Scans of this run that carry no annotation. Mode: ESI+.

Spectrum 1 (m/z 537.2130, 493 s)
mz: 107.9681; 133.9893; 150.1228; 205.0780; 209.0876; 230.9263; 239.1491; 265.9775; 282.2839; 301.1269; 369.1961; 382.7458; 415.1375; 427.2357
Abundance: 0.800; 1.000; 0.660; 0.760; 0.720; 0.800; 0.700; 0.900; 0.900; 0.880; 0.840; 0.720; 0.900; 0.720

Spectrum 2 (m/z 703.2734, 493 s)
mz: 149.9643; 158.9637; 194.9151; 226.9549; 284.8646; 285.8194; 367.1374; 423.2095; 461.2414; 591.3875; 592.3796; 642.4702; 665.4489; 692.6551
Abundance: 0.505; 0.682; 0.477; 1.000; 0.411; 0.449; 0.411; 0.551; 0.467; 0.869; 0.486; 0.458; 0.532; 0.439

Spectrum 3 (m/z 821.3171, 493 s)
mz: 108.0839; 158.9697; 161.1124; 167.9487; 232.9753; 255.2435; 265.9575; 272.1180; 317.8654; 321.1133; 329.2494; 366.8870; 371.1548; 578.7827
Abundance: 0.913; 0.772; 0.930; 0.842; 0.877; 0.982; 0.807; 0.824; 0.807; 1.000; 0.807; 0.807; 0.789; 0.772

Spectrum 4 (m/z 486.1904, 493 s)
mz: 129.9914; 178.1240; 204.0105; 216.1160; 286.0314; 294.0201; 301.1856; 306.1486; 375.2215; 385.2028; 391.1906; 421.2547; 450.7018; 483.3203
Abundance: 1.000; 1.000; 0.775; 0.836; 0.857; 0.755; 0.734; 0.673; 0.673; 0.796; 0.734; 0.938; 0.775; 0.898

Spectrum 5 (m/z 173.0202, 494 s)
mz: 115.0541; 115.0690; 127.0526; 132.0428; 144.0740; 154.0696; 157.1107; 159.0877; 160.0979; 170.0937
Abundance: 0.212; 0.425; 0.381; 0.327; 0.301; 0.354; 0.442; 0.283; 1.000; 0.327

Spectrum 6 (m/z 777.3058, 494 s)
mz: 202.0396; 266.1495; 273.1696; 294.1874; 295.0995; 385.1754; 523.3790; 566.3767; 601.2227; 608.6043; 609.7932; 721.4057; 744.1298; 775.6266
Abundance: 0.583; 0.777; 0.639; 0.680; 0.639; 0.708; 0.597; 0.680; 0.736; 0.652; 0.639; 0.625; 0.611; 1.000

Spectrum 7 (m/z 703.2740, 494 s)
mz: 157.9726; 158.9631; 181.1410; 226.9502; 265.9614; 285.9272; 321.9450; 405.1956; 479.0943; 479.2560; 591.3790; 592.3860; 699.5377; 700.4557
Abundance: 0.298; 1.000; 0.284; 0.918; 0.385; 0.298; 0.264; 0.298; 0.288; 0.457; 0.981; 0.385; 0.365; 0.341

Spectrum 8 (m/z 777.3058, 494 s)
mz: 151.9206; 158.9673; 167.9746; 224.8693; 230.1588; 240.0950; 339.1568; 503.6886; 575.3310; 589.4034; 601.4425; 606.4706; 707.5054; 714.5638
Abundance: 1.000; 0.875; 0.858; 0.804; 0.804; 0.947; 0.840; 0.965; 0.840; 0.858; 0.893; 0.947; 0.858; 0.858

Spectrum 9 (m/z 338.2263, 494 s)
mz: 95.0840; 107.0889; 111.0778; 114.0976; 121.1071; 151.1562; 155.1412; 162.0029; 163.1423; 184.8944; 214.1223; 267.1669; 310.0334; 311.1207
Abundance: 0.391; 0.261; 1.000; 0.446; 0.489; 0.500; 0.478; 0.326; 0.478; 0.446; 0.370; 0.598; 0.207; 0.402

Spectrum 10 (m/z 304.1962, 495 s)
mz: 171.1389; 172.1088; 173.1181; 184.8916; 185.1163; 185.2354; 212.2346; 214.8452; 216.1453; 257.1167; 289.1671; 290.0816; 301.1546; 302.2955
Abundance: 0.260; 0.141; 0.282; 0.331; 0.275; 0.162; 1.000; 0.127; 0.303; 0.253; 0.289; 0.246; 0.085; 0.190

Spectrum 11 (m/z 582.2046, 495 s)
mz: 158.9623; 175.0350; 177.0499; 186.9214; 226.9552; 231.0141; 258.0047; 260.1189; 283.2603; 289.0994; 289.1705; 311.2927; 531.7906; 561.7022
Abundance: 1.000; 0.739; 0.710; 0.638; 0.652; 0.840; 0.783; 0.739; 0.623; 0.609; 0.783; 0.667; 0.739; 0.971

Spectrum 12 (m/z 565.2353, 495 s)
mz: 97.0954; 133.0878; 135.0026; 158.9619; 226.9504; 235.1373; 297.1031; 473.3309; 503.3046; 530.3826; 562.4092; 562.8644; 563.3746; 563.5670
Abundance: 0.116; 0.126; 0.173; 0.185; 0.239; 0.130; 0.123; 0.121; 0.118; 0.121; 0.204; 0.149; 1.000; 0.123

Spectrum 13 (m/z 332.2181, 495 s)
mz: 111.0463; 119.0874; 120.0973; 160.9887; 168.0726; 177.0287; 213.2379; 236.1088; 240.2690; 241.2746; 258.9614; 306.1627; 314.2035; 316.1929
Abundance: 0.491; 0.370; 0.167; 0.306; 0.167; 0.417; 0.213; 0.241; 1.000; 0.324; 0.333; 0.185; 0.333; 0.269

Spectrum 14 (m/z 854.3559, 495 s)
mz: 95.0898; 158.9653; 226.9537; 294.9424; 364.3260; 369.7825; 500.2670; 518.2627; 519.2715; 630.4075; 631.3965; 742.5024; 743.5082; 743.5533
Abundance: 0.363; 0.689; 0.600; 0.378; 0.378; 0.356; 0.534; 0.563; 0.556; 1.000; 0.467; 0.652; 0.697; 0.489

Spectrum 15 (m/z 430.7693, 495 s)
mz: 133.0878; 158.9615; 214.0874; 226.9484; 265.0015; 279.1063; 309.2804; 311.2951; 312.2905; 338.1752; 383.1549; 389.2604; 413.0559; 427.5115
Abundance: 0.261; 1.000; 0.248; 0.346; 0.235; 0.268; 0.235; 0.778; 0.366; 0.386; 0.327; 0.222; 0.301; 0.203

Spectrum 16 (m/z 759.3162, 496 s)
mz: 216.9261; 226.9496; 311.0824; 325.2068; 423.1972; 455.2010; 517.2990; 535.3253; 536.3271; 582.3947; 647.4453; 648.4605; 649.4451; 689.5169
Abundance: 0.228; 0.285; 0.191; 0.187; 0.221; 0.195; 0.191; 0.936; 0.285; 0.195; 1.000; 0.562; 0.300; 0.213

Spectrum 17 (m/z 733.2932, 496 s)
mz: 127.0348; 158.9673; 175.9528; 200.8761; 213.1102; 291.8813; 328.9214; 379.2384; 444.7310; 487.3681; 539.8582; 573.6954; 631.4106; 666.5080
Abundance: 0.400; 1.000; 0.448; 0.400; 0.581; 0.390; 0.448; 0.486; 0.390; 0.457; 0.476; 0.438; 0.543; 0.390

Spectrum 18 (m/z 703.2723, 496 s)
mz: 158.9659; 159.9703; 221.1396; 226.9506; 265.9547; 363.9239; 410.3265; 429.0937; 480.2515; 591.3939; 616.3680; 640.6009; 646.3665; 654.0500
Abundance: 0.419; 0.349; 0.349; 0.612; 0.612; 0.341; 0.403; 0.380; 0.442; 1.000; 0.372; 0.395; 0.426; 0.380

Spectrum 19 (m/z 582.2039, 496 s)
mz: 135.0028; 161.1202; 162.2081; 202.9916; 232.1047; 243.1209; 243.9408; 247.1745; 415.2638; 430.2736; 538.4532; 552.3038; 578.4053; 579.4397
Abundance: 0.745; 0.727; 0.909; 0.855; 0.727; 0.818; 0.727; 0.745; 0.727; 0.727; 1.000; 0.964; 0.873; 0.800

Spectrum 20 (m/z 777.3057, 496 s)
mz: 133.0879; 158.9624; 160.0886; 201.7826; 216.9275; 226.9516; 354.8986; 371.1684; 405.0100; 446.9036; 505.7684; 507.1300; 774.6345; 775.5594
Abundance: 0.734; 0.703; 0.844; 0.734; 0.797; 0.844; 0.734; 0.734; 0.750; 0.828; 0.719; 0.750; 1.000; 1.000

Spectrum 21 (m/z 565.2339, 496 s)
mz: 145.9652; 185.8782; 219.8038; 225.1950; 226.9514; 230.2527; 271.1508; 281.2887; 282.3011; 297.0692; 312.3263; 532.3520; 562.5380; 563.3760
Abundance: 0.153; 0.169; 0.245; 0.169; 0.313; 0.193; 0.149; 0.177; 0.189; 0.165; 0.213; 0.173; 0.173; 1.000

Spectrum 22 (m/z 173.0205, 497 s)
mz: 116.0537; 130.0608; 131.0614; 143.0654; 145.0720; 146.0831; 155.0596; 156.0789; 158.0997; 159.0905; 160.1014; 162.1982; 171.1104
Abundance: 0.324; 0.229; 0.581; 0.390; 0.505; 0.419; 0.209; 0.419; 0.514; 0.314; 1.000; 0.286; 0.343

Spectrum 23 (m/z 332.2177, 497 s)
mz: 129.9836; 171.1026; 231.0900; 233.0858; 240.2683; 240.8700; 271.1311; 273.1404; 289.1336; 302.1747
Abundance: 0.448; 0.343; 0.467; 0.400; 1.000; 0.133; 0.324; 0.438; 0.352; 0.352

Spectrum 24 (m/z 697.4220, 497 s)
mz: 155.1981; 181.8836; 226.9482; 311.2951; 360.3229; 361.3252; 362.3298; 363.1301; 637.2586; 639.2914; 653.3201; 654.3160; 655.3104; 656.3168
Abundance: 0.040; 0.037; 0.043; 0.104; 1.000; 0.449; 0.045; 0.038; 0.037; 0.043; 0.102; 0.055; 0.094; 0.114

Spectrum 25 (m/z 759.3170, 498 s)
mz: 129.9947; 320.1510; 405.1976; 423.1937; 424.2033; 528.1707; 535.2519; 535.3271; 536.3316; 536.4129; 647.4404; 648.4574; 756.5213; 757.4429
Abundance: 0.242; 0.346; 0.251; 0.251; 0.308; 0.308; 0.247; 0.753; 0.265; 0.261; 1.000; 0.341; 0.384; 0.261

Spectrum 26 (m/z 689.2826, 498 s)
mz: 142.9462; 211.0491; 228.0830; 449.3464; 559.1481; 593.3330; 637.0634; 653.3136; 685.4359; 686.4420; 686.7799; 686.9260; 687.1294; 687.5059
Abundance: 0.616; 0.515; 0.465; 0.455; 0.455; 0.465; 0.566; 0.445; 0.555; 1.000; 0.616; 0.576; 0.535; 0.515

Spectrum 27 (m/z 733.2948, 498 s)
mz: 158.9657; 181.0551; 203.1245; 226.9494; 243.9373; 311.3101; 385.2417; 459.0128; 504.8682; 518.3370; 593.3864; 649.4374; 696.4052; 730.1559
Abundance: 1.000; 0.557; 0.485; 0.650; 0.475; 0.526; 0.413; 0.423; 0.557; 0.557; 0.423; 0.567; 0.433; 0.505

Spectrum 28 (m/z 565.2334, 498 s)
mz: 108.0860; 113.8511; 158.9671; 226.9543; 227.1281; 282.2745; 360.3063; 385.8553; 482.2837; 525.3796; 562.3649; 562.4121; 562.4615; 563.3755
Abundance: 0.137; 0.153; 0.290; 0.137; 0.137; 0.206; 0.150; 0.153; 0.156; 0.150; 0.265; 0.196; 0.150; 1.000

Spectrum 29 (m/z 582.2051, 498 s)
mz: 111.9457; 158.9660; 159.9322; 184.8887; 214.1076; 226.9525; 243.9404; 282.2691; 327.2480; 399.3019; 476.1449; 548.3347; 578.6364; 579.3409
Abundance: 0.758; 0.576; 0.652; 0.606; 0.682; 1.000; 0.591; 0.743; 0.652; 0.621; 0.591; 0.773; 0.758; 0.606

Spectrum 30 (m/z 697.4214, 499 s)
mz: 226.9464; 241.0942; 269.1016; 311.2945; 360.3224; 361.3226; 362.3190; 639.2690; 653.3176; 654.0668; 654.3176; 654.3527; 655.3173; 694.4913
Abundance: 0.099; 0.068; 0.073; 0.245; 1.000; 0.235; 0.107; 0.103; 0.124; 0.073; 0.131; 0.075; 0.180; 0.070

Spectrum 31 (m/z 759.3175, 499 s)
mz: 156.0815; 226.9495; 265.9634; 301.8375; 349.2353; 423.2038; 535.3217; 536.3339; 537.3148; 647.4451; 648.4438; 756.0288; 757.4690; 757.5358
Abundance: 0.385; 0.512; 0.392; 0.319; 0.307; 0.741; 0.464; 0.699; 0.349; 1.000; 0.717; 0.325; 0.500; 0.367

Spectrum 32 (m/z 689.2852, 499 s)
mz: 226.9594; 345.1560; 358.3130; 384.8888; 420.9140; 426.1198; 476.2517; 527.9766; 537.3953; 685.4095; 686.4424; 686.5896; 686.8147; 687.5416
Abundance: 0.374; 0.354; 0.340; 0.367; 0.340; 0.354; 0.340; 0.347; 0.347; 0.504; 1.000; 0.320; 0.388; 0.367

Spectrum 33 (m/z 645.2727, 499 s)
mz: 121.0095; 137.0060; 161.1092; 164.1014; 165.0359; 172.1237; 262.8598; 363.8004; 372.1596; 415.3345; 607.3538; 608.7148; 642.4196; 642.9115
Abundance: 0.697; 0.681; 0.429; 0.403; 0.412; 0.504; 0.462; 0.420; 0.412; 0.454; 0.647; 0.420; 1.000; 0.420

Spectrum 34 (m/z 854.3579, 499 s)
mz: 158.9741; 226.9523; 256.0985; 265.8434; 345.2041; 362.9315; 447.8778; 630.3827; 630.4501; 631.4086; 741.4364; 742.5223; 743.5311; 837.2446
Abundance: 0.465; 1.000; 0.447; 0.430; 0.447; 0.588; 0.430; 0.710; 0.430; 0.526; 0.553; 0.518; 0.921; 0.579

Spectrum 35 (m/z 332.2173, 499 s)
mz: 158.0977; 240.2662; 240.7328; 241.2642; 242.7240; 257.7734; 301.1533; 304.2108; 316.1808
Abundance: 0.322; 1.000; 0.086; 0.224; 0.066; 0.053; 0.197; 0.283; 0.224

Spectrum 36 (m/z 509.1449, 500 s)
mz: 144.9301; 158.9593; 208.0752; 231.7793; 232.1431; 271.1365; 295.1979; 307.7971; 357.1428; 371.1579; 419.2258; 438.2306; 507.3282; 507.3754
Abundance: 0.458; 0.470; 0.518; 0.458; 0.494; 0.542; 0.482; 0.530; 0.542; 0.795; 0.554; 0.614; 1.000; 0.482

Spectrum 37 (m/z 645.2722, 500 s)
mz: 120.9950; 122.0108; 137.0052; 171.0124; 211.2366; 240.9572; 283.2637; 284.2734; 439.1393; 471.0973; 548.2256; 642.4307; 642.9528; 643.6198
Abundance: 0.619; 0.655; 0.940; 0.536; 0.560; 1.000; 0.905; 0.571; 0.548; 0.548; 0.679; 0.988; 0.750; 0.964

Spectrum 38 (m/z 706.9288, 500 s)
mz: 129.9876; 191.9969; 226.9511; 227.0376; 371.1699; 393.2195; 407.3870; 481.2717; 528.5445; 554.3520; 592.3927; 642.6500; 704.4202; 704.5061
Abundance: 0.830; 0.708; 0.861; 0.738; 0.969; 0.754; 0.738; 0.785; 0.738; 0.738; 1.000; 0.877; 0.708; 0.923

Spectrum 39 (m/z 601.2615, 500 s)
mz: 98.9889; 158.9656; 213.1093; 226.9617; 240.9627; 311.3111; 431.1474; 562.8661; 563.3573; 598.3830; 598.7883; 598.8909; 599.4059; 599.4423
Abundance: 0.500; 0.700; 0.667; 0.667; 0.700; 0.534; 0.556; 0.556; 0.656; 0.789; 0.556; 0.534; 0.822; 1.000

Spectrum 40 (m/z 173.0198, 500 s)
mz: 118.0666; 129.0679; 130.0648; 143.0696; 144.0707; 145.0709; 147.0635; 157.0779; 158.0897; 159.0898; 160.0968; 170.0933; 171.1100; 171.2034
Abundance: 0.351; 0.333; 0.342; 0.307; 0.404; 1.000; 0.237; 0.491; 0.333; 0.290; 0.930; 0.351; 0.438; 0.298

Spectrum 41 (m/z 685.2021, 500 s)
mz: 149.0708; 197.9999; 202.1324; 239.9709; 263.9487; 282.9590; 283.1197; 311.2847; 319.1717; 343.0779; 413.4066; 619.8934; 673.9299; 683.4313
Abundance: 0.547; 0.779; 0.640; 0.721; 0.581; 0.686; 0.593; 0.581; 0.593; 0.593; 0.547; 0.558; 0.535; 1.000

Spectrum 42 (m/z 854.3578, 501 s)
mz: 158.9643; 217.9920; 226.9503; 230.9226; 371.1758; 474.8678; 500.2584; 519.2560; 630.3952; 631.4180; 632.4086; 742.5171; 851.4412; 851.5761
Abundance: 0.485; 0.307; 0.454; 0.307; 0.337; 0.337; 0.417; 0.466; 0.638; 0.448; 0.350; 1.000; 0.313; 0.429

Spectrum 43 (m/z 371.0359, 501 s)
mz: 107.9699; 124.0750; 211.0081; 268.2635; 281.2475; 282.1093; 305.2812; 324.3123; 368.2787; 368.4235; 369.1157; 369.4185
Abundance: 0.363; 0.190; 0.298; 0.202; 0.173; 0.083; 0.238; 0.268; 0.161; 1.000; 0.149; 0.179

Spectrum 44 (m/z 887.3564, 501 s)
mz: 243.7502; 259.9288; 447.9036; 478.1349; 489.7768; 532.9324; 645.4000; 664.4022; 721.4732; 775.5278; 776.5537; 836.5720; 874.8611; 885.6079
Abundance: 0.708; 0.791; 0.736; 0.653; 0.847; 0.666; 0.722; 0.681; 0.681; 1.000; 0.708; 0.639; 0.791; 0.764

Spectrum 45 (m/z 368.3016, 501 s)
mz: 97.1029; 107.0927; 168.9830; 184.8856; 203.1524; 242.0628; 267.0002; 283.9978; 286.1013; 299.0574; 314.8061; 324.3236; 336.1641; 340.1350
Abundance: 0.592; 0.527; 0.634; 1.000; 0.344; 0.419; 0.290; 0.441; 0.409; 0.398; 0.290; 0.409; 0.269; 0.226

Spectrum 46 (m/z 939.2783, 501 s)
mz: 203.1333; 219.1737; 226.9473; 261.0701; 301.1770; 308.9622; 328.1525; 329.2482; 428.2282; 447.9265; 661.4124; 662.3815; 831.6057; 853.5677
Abundance: 0.319; 1.000; 0.398; 0.356; 0.681; 0.361; 0.446; 0.428; 0.331; 0.379; 0.331; 0.350; 0.410; 0.374

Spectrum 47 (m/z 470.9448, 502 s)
mz: 116.0529; 128.1490; 129.9832; 172.1163; 173.9231; 174.1253; 204.9557; 227.7948; 235.1344; 286.0326; 378.9322; 468.3648; 469.3776; 469.4379
Abundance: 0.481; 0.176; 0.145; 1.000; 0.099; 0.092; 0.103; 0.101; 0.112; 0.099; 0.094; 0.090; 0.207; 0.103

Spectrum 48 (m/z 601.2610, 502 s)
mz: 171.0661; 240.9626; 365.2272; 387.0923; 412.2597; 481.1356; 517.3685; 535.3954; 562.3632; 598.3843; 598.8950; 599.3988; 599.4539; 599.5273
Abundance: 0.441; 0.402; 0.441; 0.422; 0.402; 0.402; 0.490; 0.392; 0.431; 1.000; 0.990; 0.755; 0.520; 0.500

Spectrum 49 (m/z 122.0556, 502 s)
mz: 104.0321; 106.0672; 107.0735; 108.0746
Abundance: 0.120; 0.777; 1.000; 0.309

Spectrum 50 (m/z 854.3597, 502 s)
mz: 184.8890; 226.9543; 318.2562; 337.8607; 448.8621; 501.2888; 518.2756; 612.3786; 627.7599; 630.4022; 631.4092; 742.5154; 743.5308; 744.5203
Abundance: 0.400; 0.528; 0.321; 0.343; 0.436; 0.379; 0.493; 0.500; 0.328; 0.785; 0.521; 0.657; 1.000; 0.321

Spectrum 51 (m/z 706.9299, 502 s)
mz: 128.9622; 226.0499; 226.9525; 336.9249; 353.8794; 519.2625; 573.2853; 575.3028; 591.4074; 670.4598; 703.4856; 703.5232; 703.6322; 704.5123
Abundance: 0.730; 0.635; 0.892; 0.540; 0.594; 0.594; 0.676; 0.689; 0.554; 0.649; 0.757; 1.000; 0.554; 0.716

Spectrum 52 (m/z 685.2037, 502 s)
mz: 110.9940; 173.1523; 227.9511; 230.1530; 244.9365; 269.2107; 310.3210; 373.1238; 403.2574; 404.2612; 468.1322; 482.2320; 659.3848; 683.4186
Abundance: 1.000; 0.839; 0.677; 0.919; 0.887; 0.693; 0.742; 0.693; 0.742; 0.871; 0.790; 0.935; 0.871; 0.758

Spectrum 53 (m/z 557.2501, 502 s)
mz: 135.0047; 143.0154; 226.9515; 242.8819; 282.2720; 326.0831; 360.7679; 375.1449; 461.3702; 496.3503; 512.6666; 554.3759; 554.8628; 555.3246
Abundance: 0.550; 0.525; 1.000; 0.625; 0.688; 0.563; 0.550; 0.500; 0.588; 0.513; 0.500; 0.825; 0.938; 0.600

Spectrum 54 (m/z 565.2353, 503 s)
mz: 111.0422; 158.9661; 204.1644; 226.9449; 227.2035; 227.9544; 273.1634; 282.2864; 306.0410; 479.8356; 523.3387; 560.3497; 563.3799; 563.5757
Abundance: 0.202; 0.479; 0.214; 0.366; 0.183; 0.175; 0.214; 0.199; 0.175; 0.179; 0.187; 0.206; 1.000; 0.175

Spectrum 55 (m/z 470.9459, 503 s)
mz: 98.0292; 116.0530; 123.9203; 128.1408; 141.9511; 161.9572; 172.1145; 172.1403; 174.1148; 184.8933; 203.0993; 284.0258; 426.3111; 469.3891
Abundance: 0.118; 0.766; 0.130; 0.114; 0.100; 0.118; 1.000; 0.114; 0.104; 0.111; 0.133; 0.116; 0.102; 0.175

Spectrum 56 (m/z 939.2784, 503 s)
mz: 218.9106; 219.1694; 220.1876; 226.9511; 243.9377; 250.1848; 268.9659; 347.8549; 360.8662; 387.1941; 477.0755; 662.4395; 849.5140; 937.6334
Abundance: 0.758; 0.803; 0.712; 1.000; 0.894; 0.788; 0.727; 0.773; 0.758; 0.682; 0.682; 0.773; 0.773; 0.970

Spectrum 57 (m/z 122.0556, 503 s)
mz: 106.0650; 107.0733; 108.0758; 109.9314
Abundance: 1.000; 0.973; 0.360; 0.153

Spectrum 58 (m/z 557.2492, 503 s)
mz: 171.1390; 173.0842; 175.1037; 184.8844; 322.7993; 358.2961; 451.1631; 474.3407; 476.3715; 479.2036; 544.1254; 554.3698; 554.4044; 555.3824
Abundance: 0.792; 0.792; 0.944; 0.811; 0.849; 0.792; 0.867; 0.867; 0.944; 0.886; 0.886; 0.944; 0.925; 1.000

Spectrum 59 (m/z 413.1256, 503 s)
mz: 114.0935; 116.0555; 116.9707; 128.0620; 145.1104; 213.0899; 221.0952; 235.9286; 241.0823; 242.0885; 283.6871; 323.3503; 326.1358; 411.2986
Abundance: 0.602; 0.355; 0.473; 0.387; 0.387; 0.462; 0.559; 0.344; 0.441; 0.473; 0.430; 0.548; 1.000; 0.355

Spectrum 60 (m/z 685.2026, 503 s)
mz: 107.9662; 119.8533; 207.0721; 226.9453; 269.1357; 284.0694; 311.2895; 332.1888; 372.1710; 391.0534; 681.5559; 682.4705; 683.4212; 683.4651
Abundance: 0.543; 0.506; 0.518; 0.642; 0.592; 0.506; 0.531; 0.568; 0.494; 0.494; 1.000; 0.543; 0.667; 0.852

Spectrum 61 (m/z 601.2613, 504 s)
mz: 107.9649; 158.9649; 226.1188; 243.9501; 255.2216; 352.7795; 413.2464; 426.3235; 546.0073; 598.3903; 598.8102; 598.8953; 598.9100; 599.3797
Abundance: 0.716; 0.716; 0.810; 0.702; 0.594; 0.594; 0.608; 0.621; 0.581; 0.757; 0.608; 1.000; 0.919; 0.621

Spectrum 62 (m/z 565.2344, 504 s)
mz: 113.0944; 158.9655; 184.8837; 226.9424; 310.3113; 396.2382; 492.2662; 501.4538; 519.9568; 526.2958; 526.3260; 530.8696; 562.3438; 563.3693
Abundance: 0.122; 0.403; 0.117; 0.237; 0.239; 0.112; 0.127; 0.115; 0.120; 0.117; 0.125; 0.127; 0.132; 1.000

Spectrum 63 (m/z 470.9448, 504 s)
mz: 116.0546; 172.1155; 184.8949; 199.1450; 204.0909; 284.0191; 286.0277; 295.9417; 343.0904; 378.0882; 394.1531; 431.3518; 467.7965; 469.3860
Abundance: 0.220; 0.713; 0.095; 0.095; 0.123; 0.087; 0.103; 0.095; 0.083; 0.081; 0.091; 0.097; 0.083; 1.000

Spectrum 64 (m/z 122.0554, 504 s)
mz: 106.0642; 107.0711; 120.0822
Abundance: 1.000; 0.729; 0.488

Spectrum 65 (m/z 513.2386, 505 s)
mz: 110.0629; 122.0905; 151.0316; 158.9641; 167.8690; 190.8302; 306.8041; 413.2667; 496.5988; 506.8118; 510.3196; 510.9018; 511.3634; 511.4148
Abundance: 0.657; 0.657; 0.746; 0.806; 0.686; 0.731; 0.702; 0.791; 0.686; 0.686; 0.895; 0.702; 1.000; 0.657

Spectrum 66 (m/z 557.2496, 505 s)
mz: 107.9641; 108.0799; 216.9070; 225.8765; 226.9606; 286.0150; 311.2899; 312.2947; 326.3024; 363.1383; 389.2333; 539.4004; 554.3818; 555.4276
Abundance: 0.461; 0.703; 0.483; 0.549; 0.725; 0.450; 0.527; 0.439; 0.615; 0.472; 0.483; 0.549; 1.000; 0.494

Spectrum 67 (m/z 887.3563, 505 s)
mz: 107.9724; 158.9654; 198.1240; 226.9739; 227.1585; 270.9738; 439.1408; 534.2588; 645.4055; 663.4136; 664.4182; 775.5334; 884.6131; 885.6489
Abundance: 0.458; 0.514; 0.477; 0.477; 0.486; 0.458; 0.495; 0.607; 0.542; 0.570; 0.598; 1.000; 0.841; 0.514

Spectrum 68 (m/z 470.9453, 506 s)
mz: 116.0555; 142.0716; 167.9045; 172.1146; 173.0994; 173.1196; 183.0178; 203.0561; 205.1089; 286.0140; 288.0289; 376.6602; 426.2112; 469.3885
Abundance: 0.304; 0.126; 0.104; 1.000; 0.106; 0.231; 0.104; 0.109; 0.109; 0.106; 0.111; 0.106; 0.144; 0.845

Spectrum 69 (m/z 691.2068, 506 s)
mz: 205.0875; 233.0775; 251.0882; 252.8779; 325.1685; 400.2643; 404.2000; 407.1664; 576.3470; 579.3098; 632.4084; 688.4714; 689.4885; 689.5045
Abundance: 0.793; 0.749; 1.000; 0.440; 0.453; 0.679; 0.359; 0.547; 0.403; 0.453; 0.604; 0.365; 0.755; 0.604

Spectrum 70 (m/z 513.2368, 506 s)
mz: 116.0530; 117.0801; 122.0935; 154.0545; 158.9708; 284.9514; 301.1505; 382.8307; 471.0895; 471.2796; 475.8142; 510.8551; 511.4182; 511.4536
Abundance: 0.830; 0.830; 0.981; 0.717; 1.000; 0.717; 0.868; 0.755; 0.792; 0.755; 0.755; 0.868; 0.774; 0.755

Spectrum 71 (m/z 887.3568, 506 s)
mz: 120.0731; 129.9882; 134.9931; 165.8016; 259.9097; 286.1891; 291.2822; 364.9294; 433.3040; 504.3220; 663.3976; 691.2665; 775.5315; 776.5303
Abundance: 0.445; 0.462; 0.462; 0.429; 0.370; 0.378; 0.487; 0.445; 0.395; 0.412; 0.403; 0.387; 1.000; 0.664

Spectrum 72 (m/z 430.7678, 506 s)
mz: 110.0333; 129.9809; 158.9614; 184.8862; 195.1093; 287.1495; 293.0818; 311.2884; 312.2978; 314.2698; 329.2416; 332.2318; 397.1367; 402.1778
Abundance: 0.400; 0.336; 0.232; 0.336; 0.384; 0.328; 0.288; 1.000; 0.408; 0.272; 0.320; 0.312; 0.304; 0.256

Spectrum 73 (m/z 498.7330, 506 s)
mz: 107.9720; 158.9672; 161.0262; 172.1120; 184.8857; 209.1074; 226.9449; 259.2011; 283.2636; 359.1506; 370.1185; 442.2859; 496.2734; 496.8189
Abundance: 0.500; 0.826; 0.478; 0.457; 0.446; 0.554; 1.000; 0.587; 0.500; 0.435; 0.478; 0.413; 0.467; 0.565

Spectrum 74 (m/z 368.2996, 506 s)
mz: 147.1164; 164.1043; 194.8342; 207.0690; 224.7584; 279.3118; 279.7677; 286.0443; 325.3314; 326.2510; 366.1776
Abundance: 0.735; 0.817; 0.653; 0.551; 0.674; 1.000; 0.347; 0.470; 0.735; 0.633; 0.572

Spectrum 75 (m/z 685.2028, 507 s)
mz: 158.9653; 173.0862; 174.9371; 226.9569; 227.9562; 251.0692; 308.0416; 353.8218; 418.3134; 461.2017; 602.3537; 681.4767; 683.1268; 683.4300
Abundance: 0.931; 0.578; 0.490; 0.490; 0.549; 0.470; 0.480; 0.460; 0.529; 0.549; 0.470; 0.529; 0.500; 1.000

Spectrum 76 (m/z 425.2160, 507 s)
mz: 111.1089; 152.9915; 180.2197; 184.8964; 213.0715; 221.1179; 258.0358; 267.1563; 321.9796; 359.1503; 360.3658; 383.1741; 385.1392; 389.2670
Abundance: 0.691; 0.909; 0.655; 0.709; 0.637; 0.818; 0.764; 0.728; 0.346; 0.728; 0.237; 0.782; 0.582; 1.000

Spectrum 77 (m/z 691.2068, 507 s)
mz: 205.0858; 223.0969; 226.9509; 233.0799; 251.0903; 252.1065; 364.0172; 407.1599; 519.3024; 571.3953; 631.4088; 632.4240; 688.4702; 689.4989
Abundance: 0.394; 0.468; 0.925; 0.486; 0.640; 0.406; 0.388; 0.406; 0.474; 0.394; 0.508; 0.497; 0.428; 1.000

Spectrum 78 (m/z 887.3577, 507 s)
mz: 197.9971; 226.1418; 247.0894; 270.9890; 282.9456; 288.1247; 328.1540; 370.2637; 477.2214; 551.2789; 641.4296; 646.3940; 663.4049; 775.5220
Abundance: 0.445; 0.412; 0.403; 0.538; 0.387; 0.429; 0.412; 0.437; 0.462; 0.731; 0.387; 0.387; 0.731; 1.000

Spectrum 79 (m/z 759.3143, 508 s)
mz: 158.9643; 197.9747; 226.9485; 293.0509; 451.1951; 535.3209; 647.4491; 691.4446; 693.4129; 756.0159; 756.5310; 757.0292; 757.4756; 757.5548
Abundance: 0.255; 0.245; 0.569; 0.227; 0.241; 0.468; 0.569; 0.282; 0.296; 0.259; 0.810; 1.000; 0.426; 0.329

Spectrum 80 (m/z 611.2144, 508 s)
mz: 128.0660; 145.0835; 158.9618; 225.1254; 227.9532; 252.8751; 255.2271; 266.9904; 282.2832; 283.2610; 284.0951; 299.0677; 320.8628; 607.8789
Abundance: 0.494; 0.471; 0.506; 0.471; 0.506; 0.827; 1.000; 0.598; 0.517; 0.667; 0.655; 0.563; 0.483; 0.827

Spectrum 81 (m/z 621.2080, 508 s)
mz: 119.0827; 155.0614; 226.9515; 228.9609; 237.1367; 239.0869; 240.9555; 281.2942; 342.2599; 372.9070; 588.1990; 616.8644; 617.4492; 619.4122
Abundance: 0.447; 0.430; 1.000; 0.421; 0.483; 0.474; 0.605; 0.421; 0.579; 0.404; 0.483; 0.421; 0.588; 0.579

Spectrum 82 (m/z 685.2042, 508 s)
mz: 116.0361; 204.1442; 226.9472; 294.8774; 326.2732; 374.3585; 398.2290; 440.2132; 497.2636; 576.8738; 611.3473; 628.4377; 628.4792; 683.4263
Abundance: 0.611; 0.556; 0.733; 0.678; 0.545; 0.622; 0.567; 1.000; 0.711; 0.578; 0.589; 0.678; 0.667; 0.878

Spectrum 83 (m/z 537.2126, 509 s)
mz: 107.9681; 129.9857; 171.0295; 185.0702; 197.9809; 232.9875; 257.1039; 260.0964; 270.3153; 282.2721; 312.3118; 369.2047; 392.1124; 535.4630
Abundance: 0.380; 0.463; 0.370; 0.454; 0.389; 0.370; 0.352; 0.435; 0.463; 1.000; 0.361; 0.343; 0.435; 0.426

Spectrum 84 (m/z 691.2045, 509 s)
mz: 187.0767; 189.0854; 205.0870; 226.9513; 234.0814; 251.0920; 252.0999; 269.1061; 628.4520; 631.4298; 632.4331; 687.4397; 688.4589; 689.5186
Abundance: 0.628; 0.364; 0.729; 0.322; 0.306; 1.000; 0.349; 0.419; 0.453; 0.384; 0.349; 0.682; 0.426; 0.667

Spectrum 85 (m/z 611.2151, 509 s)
mz: 170.9488; 201.8615; 213.1245; 221.0949; 253.0891; 264.2341; 268.9950; 283.2584; 360.2989; 443.5434; 531.7263; 608.3737; 609.0759; 609.3352
Abundance: 0.602; 0.500; 0.500; 0.523; 0.489; 0.614; 0.523; 1.000; 0.500; 0.523; 0.602; 0.705; 0.682; 0.761

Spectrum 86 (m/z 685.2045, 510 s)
mz: 158.9680; 227.9446; 243.9371; 251.0969; 305.1673; 464.2079; 496.2760; 510.8516; 516.3309; 576.1182; 628.4465; 681.5659; 682.8940; 685.2104
Abundance: 0.699; 0.836; 0.781; 0.781; 0.753; 0.712; 1.000; 0.740; 0.918; 0.726; 0.753; 0.877; 0.849; 0.753

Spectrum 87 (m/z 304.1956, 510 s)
mz: 157.9699; 172.1139; 212.2336; 213.2351; 241.2464; 243.1978; 257.1125; 258.1354; 260.1218; 266.1850; 270.1122; 277.1807; 279.9877; 289.1701
Abundance: 0.412; 0.373; 1.000; 0.314; 0.480; 0.314; 0.245; 0.520; 0.294; 0.265; 0.539; 0.382; 0.373; 0.510

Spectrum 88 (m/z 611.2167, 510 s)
mz: 129.9894; 252.8778; 255.2322; 256.2491; 257.2313; 271.1075; 283.2651; 284.2686; 293.1571; 311.2930; 442.4454; 469.3205; 609.0589; 609.3143
Abundance: 0.843; 0.986; 0.986; 0.729; 0.714; 0.614; 1.000; 0.686; 0.814; 0.857; 0.700; 0.671; 0.800; 0.900

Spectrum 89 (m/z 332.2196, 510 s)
mz: 115.0561; 119.0805; 129.9878; 142.1192; 240.2658; 241.2681; 246.1148; 252.1114; 285.1331; 286.1422; 291.9962; 300.1569; 318.2023; 332.2176
Abundance: 0.308; 0.359; 0.316; 0.308; 1.000; 0.376; 0.359; 0.308; 0.333; 0.273; 0.299; 0.299; 0.359; 0.410

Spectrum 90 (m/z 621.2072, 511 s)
mz: 135.0024; 226.9660; 242.9627; 261.1982; 271.1200; 301.1335; 332.2026; 339.2626; 385.2298; 419.2103; 499.4046; 618.4644; 619.4184; 619.4905
Abundance: 0.440; 0.526; 0.448; 0.543; 1.000; 0.388; 0.397; 0.535; 0.440; 0.491; 0.440; 0.612; 0.966; 0.388

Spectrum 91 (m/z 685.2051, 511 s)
mz: 227.1672; 242.0696; 262.1410; 311.2941; 440.2095; 496.2796; 497.2728; 525.3159; 534.7963; 557.1546; 557.9911; 653.7386; 682.4471; 683.5402
Abundance: 0.671; 0.683; 0.647; 0.824; 1.000; 0.765; 0.929; 0.694; 0.647; 0.659; 0.647; 0.753; 0.729; 0.694

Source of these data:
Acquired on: maXis
Study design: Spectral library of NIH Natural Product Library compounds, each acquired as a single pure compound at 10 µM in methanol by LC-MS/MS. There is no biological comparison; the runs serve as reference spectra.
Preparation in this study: Compounds diluted from 10 mM DMSO stock to 10 µM in methanol; Kinetex C18 column, 7 min water-acetonitrile gradient with 0.1% formic acid; maXis qTOF, positive ESI, data-dependent MS/MS.
Run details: run type: standard; material: natural product library compound MLS001140705; method: Bruker maXis qTOF, positive ESI, C18 reversed phase LC-MS/MS
Title: NIH Natural Products Library
